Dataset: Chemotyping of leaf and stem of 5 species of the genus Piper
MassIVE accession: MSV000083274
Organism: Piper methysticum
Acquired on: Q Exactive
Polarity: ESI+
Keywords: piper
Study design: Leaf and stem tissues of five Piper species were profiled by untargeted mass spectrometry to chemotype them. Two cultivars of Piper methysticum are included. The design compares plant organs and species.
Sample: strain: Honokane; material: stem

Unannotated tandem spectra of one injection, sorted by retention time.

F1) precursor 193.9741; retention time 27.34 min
58.0659 378
59.0499 751
60.0534 412
101.0604 384
107.9604 124
108.9613 472
111.9682 112
125.9648 90
129.9783 91
130.0171 993
135.0442 999
141.9707 299
142.9784 503
148.0271 96
152.9472 591
170.9583 627
170.9736 918
178.9915 107

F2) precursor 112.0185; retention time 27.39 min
60.9988 27
70.0658 131
77.9378 33
84.0452 37
88.0046 32
89.0025 999
98.0078 588

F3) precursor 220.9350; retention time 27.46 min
59.0499 155
87.0447 289
90.9772 999
101.0603 87

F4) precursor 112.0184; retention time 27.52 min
70.0658 55
79.9975 38
88.0048 42
89.0025 999
97.0093 41
98.0079 814
100.0120 39
107.0123 37

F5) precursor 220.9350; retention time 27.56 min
59.0500 137
87.0447 281
90.9773 999
101.0601 118

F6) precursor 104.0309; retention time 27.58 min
58.0660 634
60.0816 108
60.9585 110
62.0609 58
69.0343 179
73.0655 45
81.0150 66
86.0607 305
87.0447 999

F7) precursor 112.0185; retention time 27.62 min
68.0503 41
70.0658 82
71.0615 47
83.0860 43
89.0025 999
98.0078 637
100.0120 48

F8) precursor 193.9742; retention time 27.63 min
58.0659 356
59.0500 745
60.0532 266
101.0602 356
107.9603 132
108.9614 429
111.9688 92
111.9846 80
130.0169 669
135.0444 990
141.9704 274
142.9784 131
148.0273 73
152.9482 461
152.9619 70
156.9573 69
170.9583 880
170.9732 999

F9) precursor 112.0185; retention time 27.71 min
70.0660 93
80.9224 46
89.0026 999
95.0609 86
97.0104 48
98.0078 573
112.0180 60

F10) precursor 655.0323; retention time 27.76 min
72.0815 23
88.0221 45
116.0533 260
229.9731 119
358.9803 999

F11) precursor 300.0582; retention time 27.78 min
59.9911 42
72.0816 40
88.0222 267
89.0257 76
89.0603 33
90.0179 100
91.0213 26
116.0533 999
117.0570 685
118.0490 363
119.0525 236
133.0861 23
148.0251 147
149.0288 108
150.0209 153
151.0249 102
283.1759 32

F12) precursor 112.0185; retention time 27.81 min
68.0502 45
70.0658 119
77.0135 70
89.0026 999
98.0077 965
107.0134 60
110.1438 46

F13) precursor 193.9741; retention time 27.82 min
58.0659 299
59.0500 643
60.0532 267
64.0165 75
101.0600 317
107.9602 73
108.9616 343
111.9691 77
129.0211 58
130.0170 658
135.0443 999
141.9706 238
142.9785 113
148.0270 64
152.9473 446
153.0332 62
170.9585 610
170.9734 810

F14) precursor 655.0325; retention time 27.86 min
72.0816 25
88.0222 38
116.0533 244
229.9732 113
358.9805 999

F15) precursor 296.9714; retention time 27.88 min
59.9911 25
72.0815 25
88.0222 192
116.0533 999
148.0251 239
232.9283 27

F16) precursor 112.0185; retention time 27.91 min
68.0504 45
70.0658 173
89.0025 999
95.0610 51
97.0394 28
98.0077 586

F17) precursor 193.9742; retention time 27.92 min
58.0659 315
59.0499 787
60.0532 321
101.0600 313
107.9607 105
108.9615 466
111.9691 115
112.0067 70
125.9642 65
130.0169 809
135.0445 921
141.9703 309
142.9783 132
148.0276 115
152.9481 546
170.9586 557
170.9735 999
177.1118 66

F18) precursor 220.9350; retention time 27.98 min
59.0500 163
87.0447 243
90.9772 999
101.0604 101

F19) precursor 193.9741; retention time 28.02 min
58.0659 296
59.0501 783
60.0533 401
101.0600 383
107.9606 88
108.9616 361
111.9691 81
130.0168 796
135.0443 877
141.9701 153
142.9781 101
143.9754 70
148.0273 97
152.9471 528
155.9749 82
170.9581 634
170.9732 999
177.1120 66

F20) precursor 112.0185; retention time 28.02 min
53.0163 30
70.0659 87
84.0090 38
89.0025 999
95.0613 43
98.0079 533
112.0185 51

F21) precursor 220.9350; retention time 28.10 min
59.0499 207
80.9485 26
87.0448 251
90.9773 999
101.0603 102

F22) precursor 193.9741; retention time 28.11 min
58.0659 286
59.0500 705
60.0532 339
64.0166 105
101.0600 372
103.0764 73
107.9603 72
108.9618 341
111.9682 78
130.0170 768
135.0444 999
141.9706 297
142.9782 105
152.9474 564
161.1581 58
170.9584 598
170.9736 704
188.1801 65

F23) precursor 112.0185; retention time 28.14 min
50.9035 26
55.0447 27
56.0125 24
70.0658 120
77.9853 30
79.9973 50
89.0025 999
98.0080 447
107.0130 34

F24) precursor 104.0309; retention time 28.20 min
58.0660 755
60.0816 115
60.9585 82
62.0608 66
69.0343 172
73.0656 34
81.0150 85
86.0607 344
87.0447 999
90.0203 35

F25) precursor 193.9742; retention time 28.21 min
58.0659 369
59.0499 901
60.0533 324
101.0604 288
107.9604 66
108.9616 357
111.9689 154
130.0170 946
135.0445 999
141.9707 357
142.9785 363
148.0277 158
152.9478 574
153.0329 112
158.0576 73
170.9586 931
170.9736 705

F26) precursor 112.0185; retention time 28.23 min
55.9282 26
70.0659 130
88.0048 36
89.0026 999
98.0077 462
100.0113 41

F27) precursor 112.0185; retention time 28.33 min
55.0147 27
70.0658 47
84.0445 33
88.0051 35
89.0025 999
97.0098 45
98.0079 483
100.0116 29

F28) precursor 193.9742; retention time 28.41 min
58.0660 343
59.0499 696
60.0534 276
64.0167 76
101.0604 372
107.9607 64
108.9615 361
111.9690 72
116.1014 54
130.0170 832
135.0443 999
135.1176 65
141.9707 346
142.9781 262
148.0277 98
152.9474 413
170.9585 504
170.9734 771

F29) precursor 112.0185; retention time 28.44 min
70.0659 70
82.8898 31
85.9384 34
89.0026 999
95.0612 36
98.0079 546

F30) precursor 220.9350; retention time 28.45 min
59.0500 174
87.0448 210
90.9773 999
101.0603 116

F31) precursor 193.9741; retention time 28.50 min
58.0659 344
59.0500 999
60.0533 353
64.0166 96
101.0602 349
102.0220 71
108.9616 663
111.9687 95
130.0171 953
135.0443 951
141.9707 309
142.9787 142
148.0270 140
152.9470 669
156.9577 85
170.9585 787
170.9734 917
193.9754 72

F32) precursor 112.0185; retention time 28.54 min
70.0658 77
71.0610 32
77.0132 39
79.9970 48
89.0025 999
95.0608 65
97.0104 40
98.0078 540
100.0115 36
106.8897 32

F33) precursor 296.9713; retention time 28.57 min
59.9910 24
72.0815 26
88.0221 192
116.0532 999
148.0251 226
214.9175 36
232.9284 148
250.9389 67

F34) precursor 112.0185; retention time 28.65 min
70.0658 139
84.0451 30
89.0026 999
95.0335 31
95.9206 33
98.0078 556

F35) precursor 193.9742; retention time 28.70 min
58.0660 332
59.0499 705
60.0533 306
68.8794 49
101.0602 254
107.9603 54
108.9613 440
112.0064 67
130.0171 678
135.0443 999
135.1160 61
141.9706 90
142.9784 214
148.0270 79
152.9472 458
153.0334 47
170.9587 368
170.9734 696

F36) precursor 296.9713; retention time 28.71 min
72.0815 25
88.0222 189
116.0532 999
148.0251 233
214.9175 37
232.9283 169
250.9389 72
255.9443 21

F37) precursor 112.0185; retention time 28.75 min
70.0658 180
89.0025 999
95.0828 44
98.0078 599
100.0117 45
102.0655 40

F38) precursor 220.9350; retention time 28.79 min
59.0499 168
87.0446 235
90.9773 999
101.0605 97

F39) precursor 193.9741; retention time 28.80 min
58.0660 315
59.0500 742
60.0534 299
101.0603 386
103.0763 121
108.9615 486
111.9688 94
129.9791 75
130.0170 892
135.0445 999
141.9707 148
142.9786 263
148.0278 118
152.9470 549
170.9590 589
170.9736 790

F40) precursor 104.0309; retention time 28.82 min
58.0659 694
60.0816 91
60.9585 56
61.0405 22
62.0609 60
69.0342 210
73.0654 48
81.0150 67
86.0607 331
87.0447 999

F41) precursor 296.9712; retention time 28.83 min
59.9911 28
72.0815 25
88.0222 189
116.0533 999
148.0251 231
214.9179 40
232.9285 177
250.9390 80

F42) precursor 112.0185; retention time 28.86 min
51.0048 23
70.0659 52
88.0046 32
89.0025 999
89.0236 27
98.0078 497
112.0181 33

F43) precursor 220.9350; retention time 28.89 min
59.0500 211
87.0447 288
90.9773 999
101.0604 89

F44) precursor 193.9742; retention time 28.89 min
57.0342 67
58.0659 241
59.0500 869
60.0533 347
101.0604 433
108.9616 349
111.9690 74
112.0068 84
113.9840 66
130.0172 999
135.0443 853
141.9712 263
142.8237 73
142.9784 143
148.0275 141
152.9469 409
170.9586 548
170.9734 680

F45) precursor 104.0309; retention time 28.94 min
58.0660 691
60.0816 116
60.9585 67
61.0404 41
62.0608 48
69.0342 181
73.0655 41
81.0151 58
86.0607 303
87.0447 999

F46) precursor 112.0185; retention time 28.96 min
69.0534 54
70.0658 171
84.9787 39
89.0025 999
98.0077 531

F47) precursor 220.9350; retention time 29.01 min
59.0500 220
80.9485 22
87.0447 300
90.9773 999
101.0604 99

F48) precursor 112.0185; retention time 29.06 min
68.0501 28
70.0658 87
71.0614 26
88.0049 38
89.0025 999
98.0079 508
112.0186 25

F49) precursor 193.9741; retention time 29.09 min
57.0344 88
58.0659 367
59.0499 847
60.0533 346
64.0165 84
101.0604 473
108.9613 504
111.9683 80
118.0951 88
130.0170 897
135.0441 999
141.9704 302
142.9783 148
148.0272 332
152.9481 645
170.9586 690
170.9733 857
193.9742 99

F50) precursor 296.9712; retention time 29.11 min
59.9910 24
72.0815 31
88.0221 197
116.0532 999
148.0250 241
204.9338 21
214.9175 43
232.9283 193
250.9387 82

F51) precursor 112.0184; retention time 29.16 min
70.0660 114
79.9973 30
88.0048 39
89.0025 999
98.0077 599
100.0115 42
106.8812 32
112.0179 41

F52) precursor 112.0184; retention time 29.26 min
56.9189 34
70.0658 83
89.0024 999
95.0608 44
98.0078 553
100.0120 39

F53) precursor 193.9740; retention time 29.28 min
58.0659 158
59.0500 951
60.0533 339
64.0162 82
96.0138 89
101.0601 419
108.9613 601
112.0063 122
129.9573 94
130.0170 868
135.0441 999
141.9706 145
142.9784 169
148.0278 176
152.9477 543
170.9583 852
170.9732 853
193.9726 113

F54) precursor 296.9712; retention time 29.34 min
59.9910 24
72.0815 25
88.0222 193
100.0762 20
116.0532 999
148.0251 223
186.9232 20
204.9335 21
214.9178 48
232.9284 230
250.9389 96
255.9446 22

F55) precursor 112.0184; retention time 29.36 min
70.0659 88
89.0024 999
98.0077 512

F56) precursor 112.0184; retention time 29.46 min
70.0659 125
89.0025 999
95.0611 34
98.0078 648
106.8970 32
107.0136 33

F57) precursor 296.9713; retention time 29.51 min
59.9910 22
72.0816 26
88.0222 182
116.0532 999
148.0251 231
204.9334 21
214.9177 49
232.9283 216
250.9389 96
255.9441 20

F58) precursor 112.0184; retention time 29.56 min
68.0503 41
69.0538 36
70.0659 144
89.0026 999
89.9803 32
95.0606 29
97.0094 37
97.1229 33
98.0079 556
100.0113 33

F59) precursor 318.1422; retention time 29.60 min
60.0564 28
113.0598 41
121.0652 999
122.0686 830
155.0700 47
161.0598 52
162.0630 37
181.0500 55
182.0533 117
183.0547 191
184.0581 145

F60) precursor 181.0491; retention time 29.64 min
51.0380 23
56.9656 120
74.0972 27
95.0497 30
97.9918 105
111.9688 475
116.9723 570
129.9793 66
139.9633 176
139.9879 483
140.0686 321
157.9741 123
181.0498 999

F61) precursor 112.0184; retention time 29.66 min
70.0659 58
77.0133 29
88.0046 31
89.0026 999
98.0078 468

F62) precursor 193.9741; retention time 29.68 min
58.0660 367
59.0499 999
60.0533 409
70.0785 68
101.0602 517
106.0303 78
108.9614 629
111.9690 77
112.0063 107
112.0293 77
130.0169 910
135.0440 987
141.9702 328
142.9790 146
148.0279 159
152.9482 521
170.9586 814
170.9733 869

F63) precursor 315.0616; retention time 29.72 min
161.0598 175
181.0496 999

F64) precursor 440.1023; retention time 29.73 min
89.0603 31
161.0597 79
253.0380 71
271.0496 59
353.0687 202
371.0804 825
389.0910 999
394.0970 80
399.0751 456
407.1009 165
412.1061 82
417.0858 261
440.1029 61

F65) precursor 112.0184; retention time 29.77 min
59.9389 33
60.0699 31
70.0657 169
89.0025 999
95.0612 42
98.0078 504

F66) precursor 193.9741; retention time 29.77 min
58.0659 265
59.0500 765
60.0533 392
64.0165 98
82.9334 75
101.0602 534
103.0760 75
108.9614 550
112.0066 76
130.0167 659
135.0443 999
141.9704 251
142.9781 272
147.9672 100
148.0274 139
152.9476 483
170.9587 573
170.9732 679

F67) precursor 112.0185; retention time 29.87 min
69.0534 43
70.0658 85
88.0053 47
89.0025 999
96.0445 36
98.0079 531

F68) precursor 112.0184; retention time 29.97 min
70.0658 59
71.0611 61
84.0448 58
89.0024 999
95.0605 43
98.0078 602
102.8806 37

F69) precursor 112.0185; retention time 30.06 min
70.0658 85
71.0610 40
88.0051 54
89.0025 999
98.0078 500

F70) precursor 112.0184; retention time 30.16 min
68.0501 37
70.0658 77
79.9971 33
84.8746 32
89.0026 999
95.9285 32
98.0077 404
101.9106 34

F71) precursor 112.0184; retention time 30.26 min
68.0502 36
69.0534 30
70.0659 59
71.0609 32
89.0025 999
98.0078 565
107.0128 28

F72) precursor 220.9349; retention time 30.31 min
59.0499 212
87.0446 370
90.9773 999
101.0604 116

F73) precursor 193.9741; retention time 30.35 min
58.0658 406
59.0500 908
60.0532 421
101.0602 413
107.9602 121
108.9613 447
112.0064 81
124.9781 75
130.0170 763
135.0444 999
135.1176 89
141.9703 137
142.9788 227
148.0275 115
152.9473 611
153.0328 109
170.9582 662
170.9734 694

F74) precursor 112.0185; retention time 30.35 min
68.0438 24
69.0536 29
70.0658 117
77.0134 31
83.0862 28
89.0025 999
98.0078 381
100.0118 49
107.0127 29
112.0183 32
